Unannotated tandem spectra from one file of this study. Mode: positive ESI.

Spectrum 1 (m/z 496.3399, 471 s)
strong (>30%): 496.3399

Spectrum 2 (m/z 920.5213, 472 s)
strong (>30%): 920.5214

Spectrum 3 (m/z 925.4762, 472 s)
strong (>30%): 925.4762

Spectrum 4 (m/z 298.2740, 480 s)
strong (>30%): 298.2740

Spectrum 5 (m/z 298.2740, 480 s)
strong (>30%): 95.0861 81.0704 83.0860 298.2727 57.0706 69.0705 263.2364 97.1014 280.2637 109.1014 245.2262 71.0862 133.1013
medium (5-30%): 119.0857 55.0550 137.1319 67.0551 161.1323 121.1008 147.1178 123.1170 93.0699 74.0869 83.0911 155.1429 60.0237 135.0599

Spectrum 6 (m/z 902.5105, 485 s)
strong (>30%): 902.5103

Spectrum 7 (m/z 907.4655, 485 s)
strong (>30%): 907.4655

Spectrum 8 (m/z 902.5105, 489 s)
strong (>30%): 902.5104

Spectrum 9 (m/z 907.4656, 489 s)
strong (>30%): 907.4657

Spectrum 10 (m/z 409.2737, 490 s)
strong (>30%): 409.2737

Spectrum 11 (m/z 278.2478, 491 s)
strong (>30%): 278.2479

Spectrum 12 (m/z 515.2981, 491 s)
strong (>30%): 515.2982

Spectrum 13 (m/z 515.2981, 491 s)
strong (>30%): 515.2978
weak (<5%): 423.2097 87.0385 311.7431 250.9445

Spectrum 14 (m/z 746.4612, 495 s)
strong (>30%): 746.4606

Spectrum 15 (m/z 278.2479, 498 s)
strong (>30%): 278.2479

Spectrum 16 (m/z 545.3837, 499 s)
strong (>30%): 545.3837

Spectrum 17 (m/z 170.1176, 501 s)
strong (>30%): 170.1176

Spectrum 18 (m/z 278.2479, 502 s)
strong (>30%): 278.2479

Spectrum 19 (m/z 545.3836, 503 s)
strong (>30%): 545.3837

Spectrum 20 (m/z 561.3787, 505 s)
strong (>30%): 561.3788

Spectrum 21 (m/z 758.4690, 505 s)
strong (>30%): 758.4691

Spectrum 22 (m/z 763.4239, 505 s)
strong (>30%): 763.4239

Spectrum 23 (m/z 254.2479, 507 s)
strong (>30%): 254.2479

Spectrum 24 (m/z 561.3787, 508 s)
strong (>30%): 561.3788

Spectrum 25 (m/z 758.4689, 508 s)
strong (>30%): 758.4691

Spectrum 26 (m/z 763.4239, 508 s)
strong (>30%): 763.4239

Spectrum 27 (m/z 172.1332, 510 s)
strong (>30%): 172.1332

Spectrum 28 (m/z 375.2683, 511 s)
strong (>30%): 375.2682

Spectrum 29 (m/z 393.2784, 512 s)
strong (>30%): 393.2786

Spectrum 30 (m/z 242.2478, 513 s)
strong (>30%): 242.2478
